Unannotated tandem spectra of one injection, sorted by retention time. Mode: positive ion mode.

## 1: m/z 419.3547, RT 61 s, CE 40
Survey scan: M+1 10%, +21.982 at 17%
412.799[41]; 311.921[41]; 193.200[42]; 149.023[79]; 109.102[44]; 95.086[39]; 88.113[53]; 85.102[64]; 81.070[45]; 78.970[33]; 71.086[100]; 57.071[54]

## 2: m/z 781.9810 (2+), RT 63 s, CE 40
1266.763[2]; 1265.760[6]; 982.571[3]; 781.979[100]; 675.425[3]; 674.919[7]; 581.382[2]; 574.872[2]; 574.372[5]; 533.833[2]; 533.331[7]; 499.299[3]; 485.285[1]; 432.780[1]; 398.267[1]; 391.743[1]; 367.257[2]; 324.216[3]; 311.196[1]; 298.200[6]; 285.181[8]; 284.184[4]; 245.149[2]; 242.137[2]; 228.121[3]; 227.139[2]; 225.171[1]; 216.123[27]; 202.107[22]; 166.158[4]; 159.065[14]; 145.049[10]; 126.054[2]; 123.117[15]; 115.039[7]; 110.096[2]

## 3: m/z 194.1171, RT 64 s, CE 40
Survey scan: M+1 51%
194.117[100]; 176.107[3]; 152.071[3]; 149.060[6]; 148.112[4]; 135.044[80]; 107.049[17]; 68.890[6]; 65.049[2]; 58.066[25]

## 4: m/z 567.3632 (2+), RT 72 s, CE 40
1034.413[2]; 567.363[100]; 526.823[4]; 526.324[20]; 485.287[4]; 434.653[2]; 425.774[4]; 367.258[3]; 361.560[2]; 324.218[3]; 285.539[2]; 285.181[11]; 284.683[5]; 284.185[7]; 245.150[3]; 228.123[6]; 227.139[2]; 203.111[3]; 202.107[54]; 184.133[5]; 166.159[4]; 145.049[30]; 143.094[2]; 128.107[2]; 123.117[31]; 114.627[2]; 110.097[4]; 104.107[2]; 102.128[4]; 102.092[10]; 101.024[3]; 99.044[5]; 95.086[4]; 84.081[53]; 81.070[28]; 79.055[4]

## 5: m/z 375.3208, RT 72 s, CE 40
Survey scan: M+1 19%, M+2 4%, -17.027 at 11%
120.070[100]; 57.071[84]

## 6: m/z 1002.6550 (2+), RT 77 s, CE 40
1903.202[19]; 1902.201[47]; 1901.217[17]; 1509.975[8]; 1508.969[7]; 1495.953[5]; 1450.896[6]; 1406.872[15]; 1405.873[12]; 1014.639[5]; 1013.630[7]; 1002.652[61]; 755.990[6]; 755.490[18]; 754.988[12]; 510.353[12]; 497.343[7]; 496.339[25]; 480.292[6]; 478.327[16]; 386.061[7]; 348.044[4]; 330.035[4]; 322.029[6]; 313.273[6]; 306.983[5]; 288.972[8]; 280.967[4]; 262.956[13]; 236.940[4]; 198.088[13]; 185.076[4]; 184.073[100]; 182.990[11]; 163.015[5]; 139.015[5]

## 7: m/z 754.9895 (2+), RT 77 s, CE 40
1493.815[2]; 1405.866[9]; 1340.248[2]; 1013.625[7]; 910.533[5]; 754.994[10]; 507.324[4]; 496.337[13]; 478.329[6]; 306.984[3]; 262.956[5]; 255.616[2]; 184.073[27]; 182.991[3]; 125.000[9]; 104.107[100]

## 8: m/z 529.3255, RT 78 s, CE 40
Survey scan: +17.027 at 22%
484.196[32]; 477.758[35]; 358.284[30]; 346.166[28]; 246.895[28]; 202.106[35]; 194.071[33]; 154.963[29]; 133.101[99]; 116.070[36]; 104.107[100]; 86.097[33]; 81.070[27]; 57.071[41]

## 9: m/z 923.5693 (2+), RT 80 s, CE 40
1714.106[4]; 1548.934[6]; 975.201[4]; 923.561[100]; 816.507[5]; 715.968[6]; 669.725[4]; 641.858[4]; 367.254[4]; 341.723[4]; 333.414[4]; 298.202[7]; 285.181[6]; 216.122[26]; 202.106[22]; 200.050[3]; 166.159[5]; 159.065[8]; 145.049[11]; 144.800[3]

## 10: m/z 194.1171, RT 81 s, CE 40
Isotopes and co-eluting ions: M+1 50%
194.117[100]; 176.106[5]; 149.060[4]; 148.112[3]; 135.044[96]; 134.096[3]; 107.049[14]; 84.068[2]; 68.936[3]; 68.933[4]; 58.066[25]; 50.943[3]

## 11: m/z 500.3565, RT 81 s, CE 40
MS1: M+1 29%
500.358[21]; 462.069[24]; 422.150[19]; 102.128[100]; 88.113[43]

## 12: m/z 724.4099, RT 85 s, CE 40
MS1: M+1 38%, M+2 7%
88.113[100]

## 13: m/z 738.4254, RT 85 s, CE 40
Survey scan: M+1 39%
102.128[100]; 85.102[9]; 60.082[7]

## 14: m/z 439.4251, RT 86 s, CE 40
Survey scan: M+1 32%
398.451[5]; 314.812[5]; 88.113[100]; 85.029[6]

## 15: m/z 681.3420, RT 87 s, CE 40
349.055[69]; 200.051[65]; 176.840[100]; 117.073[72]; 99.964[60]; 85.950[67]

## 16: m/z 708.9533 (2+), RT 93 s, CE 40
1400.078[2]; 736.014[2]; 708.952[100]; 668.417[9]; 667.914[16]; 503.921[2]; 485.287[4]; 426.765[2]; 367.258[2]; 324.217[4]; 285.181[8]; 284.683[4]; 284.184[5]; 269.302[2]; 236.364[2]; 228.123[3]; 202.107[42]; 184.133[2]; 166.159[6]; 145.049[21]; 123.117[18]; 120.035[2]; 119.304[2]; 110.096[3]; 102.092[5]; 100.677[2]; 99.044[2]

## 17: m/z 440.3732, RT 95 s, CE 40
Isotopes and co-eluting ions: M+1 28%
440.371[60]; 315.762[2]; 283.175[4]; 177.113[3]; 144.102[2]; 133.086[4]; 102.128[3]; 97.101[3]; 89.060[5]; 88.112[3]; 85.029[100]; 81.071[2]; 71.086[3]; 69.071[2]; 62.061[3]; 60.082[10]; 57.071[4]; 57.034[3]

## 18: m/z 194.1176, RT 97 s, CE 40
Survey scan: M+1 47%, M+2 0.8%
194.117[100]; 176.107[2]; 149.059[5]; 148.112[5]; 135.044[88]; 133.065[3]; 122.096[3]; 107.049[18]; 58.066[24]

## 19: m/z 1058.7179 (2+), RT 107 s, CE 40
2015.302[15]; 2014.327[43]; 2013.342[17]; 1594.055[9]; 1593.053[6]; 1580.026[5]; 1491.955[4]; 1490.971[11]; 1489.962[7]; 1069.694[6]; 1058.717[65]; 798.035[6]; 797.528[13]; 797.038[10]; 538.386[10]; 524.368[24]; 507.359[6]; 506.361[11]; 386.059[5]; 348.045[6]; 341.305[5]; 330.035[4]; 322.029[7]; 318.982[6]; 306.983[5]; 288.973[5]; 280.966[5]; 262.955[17]; 239.015[5]; 236.939[6]; 221.004[4]; 201.000[5]; 198.088[9]; 184.073[100]; 182.990[12]; 163.015[5]

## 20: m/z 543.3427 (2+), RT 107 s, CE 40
982.568[4]; 609.344[2]; 543.343[33]; 513.809[5]; 513.080[3]; 512.197[2]; 506.362[4]; 477.225[2]; 423.197[2]; 377.735[2]; 332.433[2]; 198.968[8]; 184.073[3]; 181.350[2]; 180.957[7]; 172.952[2]; 163.015[2]; 154.942[4]; 125.000[4]; 113.785[2]; 105.111[3]; 104.107[100]; 96.588[4]; 95.086[3]; 86.143[2]; 86.097[18]

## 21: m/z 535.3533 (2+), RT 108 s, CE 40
859.657[6]; 535.361[38]; 526.349[7]; 506.360[18]; 386.009[5]; 262.960[5]; 262.546[5]; 241.665[5]; 213.976[6]; 204.063[12]; 201.689[5]; 186.169[5]; 184.073[7]; 182.990[7]; 182.505[5]; 163.014[6]; 135.948[5]; 125.000[7]; 119.718[5]; 104.107[100]; 96.581[11]; 86.097[29]

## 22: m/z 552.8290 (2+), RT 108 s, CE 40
860.761[9]; 850.099[8]; 706.964[7]; 673.421[8]; 669.597[8]; 581.289[28]; 580.284[16]; 543.823[8]; 525.262[17]; 524.369[19]; 518.328[8]; 506.358[28]; 295.696[7]; 244.392[7]; 217.938[7]; 184.073[83]; 179.105[7]; 166.069[7]; 125.000[25]; 104.107[100]; 102.092[11]; 86.097[50]

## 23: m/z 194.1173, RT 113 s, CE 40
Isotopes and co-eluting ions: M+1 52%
194.117[100]; 176.106[3]; 149.059[5]; 135.044[95]; 132.953[3]; 107.049[16]; 105.070[3]; 58.066[21]

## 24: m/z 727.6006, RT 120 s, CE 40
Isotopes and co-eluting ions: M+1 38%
184.073[6]; 86.097[2]; 59.061[100]

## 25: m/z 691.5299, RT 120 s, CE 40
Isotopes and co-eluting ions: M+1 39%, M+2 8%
691.529[100]; 566.170[2]; 550.665[2]; 379.263[4]; 249.188[2]; 231.180[2]; 222.951[2]; 62.056[2]; 59.906[2]

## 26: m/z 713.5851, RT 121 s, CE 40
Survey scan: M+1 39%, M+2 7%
467.995[100]; 390.725[97]; 138.969[79]; 110.082[84]

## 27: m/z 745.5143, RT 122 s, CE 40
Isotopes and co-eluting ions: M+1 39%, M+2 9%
707.199[6]; 687.291[5]; 607.459[6]; 518.279[6]; 415.236[60]; 387.240[9]; 369.229[10]; 331.213[32]; 313.204[100]; 295.193[36]; 131.002[6]; 56.966[16]

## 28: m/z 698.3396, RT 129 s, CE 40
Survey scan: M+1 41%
653.278[100]; 535.070[40]; 390.827[46]; 99.027[82]; 57.071[35]

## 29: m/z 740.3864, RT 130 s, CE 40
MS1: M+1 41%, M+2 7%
541.928[3]; 109.029[2]; 103.010[3]; 88.113[100]; 83.892[3]

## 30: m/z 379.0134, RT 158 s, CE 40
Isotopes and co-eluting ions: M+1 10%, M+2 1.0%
250.480[66]; 194.251[75]; 126.412[62]; 96.580[93]; 94.756[62]; 77.343[75]; 74.391[69]; 68.967[100]; 68.964[96]; 62.758[56]

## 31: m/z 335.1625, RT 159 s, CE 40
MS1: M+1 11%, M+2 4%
195.122[100]; 186.817[67]; 128.126[63]

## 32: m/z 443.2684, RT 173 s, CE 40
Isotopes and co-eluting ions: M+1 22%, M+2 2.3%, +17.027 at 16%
443.269[17]; 415.275[4]; 397.261[14]; 368.013[3]; 364.251[4]; 359.247[27]; 341.235[100]; 323.225[42]; 149.012[4]; 131.001[4]; 112.991[4]; 88.112[3]; 84.961[3]; 75.011[3]; 72.960[3]; 71.952[7]; 59.061[4]; 56.966[24]

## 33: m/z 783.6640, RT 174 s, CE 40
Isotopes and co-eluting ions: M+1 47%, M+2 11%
59.061[100]

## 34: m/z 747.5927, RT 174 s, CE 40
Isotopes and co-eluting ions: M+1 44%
747.591[100]; 481.326[2]; 407.294[3]; 202.883[1]; 66.087[1]

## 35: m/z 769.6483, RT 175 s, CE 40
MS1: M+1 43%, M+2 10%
754.007[100]; 518.009[97]; 418.197[99]; 85.025[77]; 68.095[76]; 67.946[96]

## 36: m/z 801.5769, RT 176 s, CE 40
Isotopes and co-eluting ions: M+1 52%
681.535[7]; 663.520[6]; 443.267[53]; 415.271[10]; 397.262[14]; 383.283[3]; 364.252[4]; 359.246[29]; 341.236[100]; 323.263[3]; 323.225[53]; 149.011[3]; 131.001[5]; 84.960[2]; 71.952[4]; 56.966[20]

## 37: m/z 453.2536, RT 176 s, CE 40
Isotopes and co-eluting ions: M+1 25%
435.214[27]; 426.801[30]; 363.789[60]; 196.019[31]; 186.947[79]; 151.976[36]; 131.986[33]; 128.964[39]; 120.958[28]; 113.976[59]; 107.950[32]; 90.948[92]; 72.938[100]; 71.930[50]; 55.935[85]; 54.928[26]

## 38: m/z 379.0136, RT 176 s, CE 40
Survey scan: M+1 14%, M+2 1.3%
337.977[67]; 317.026[59]; 236.877[85]; 208.882[100]; 198.216[58]; 147.053[61]; 112.029[57]; 71.086[64]; 57.071[84]

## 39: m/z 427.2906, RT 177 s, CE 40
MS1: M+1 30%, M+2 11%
427.291[44]; 409.277[3]; 361.279[4]; 297.315[3]; 228.848[3]; 183.038[2]; 161.029[100]; 151.045[5]; 143.019[5]; 133.035[44]; 131.019[4]; 115.024[5]; 111.080[3]; 103.024[8]; 88.113[4]; 85.014[3]; 82.886[3]; 76.974[2]

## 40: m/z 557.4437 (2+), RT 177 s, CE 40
415.271[4]; 378.790[18]; 378.288[100]; 359.245[6]; 341.236[24]; 323.224[10]; 245.158[5]; 223.048[11]; 149.012[12]; 131.001[11]; 112.028[16]; 95.086[5]; 85.101[3]; 84.015[2]; 81.070[3]

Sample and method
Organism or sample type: Mus musculus
MS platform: Thermo Q Exactive Plus Orbitrap
Time: 2 weeks post-surgery
Method: positive ion mode, reversed phase C18
Treatment: transverse aortic constriction
Genotype: Fgf21 floxed control (wild type)
Material: heart
Dataset: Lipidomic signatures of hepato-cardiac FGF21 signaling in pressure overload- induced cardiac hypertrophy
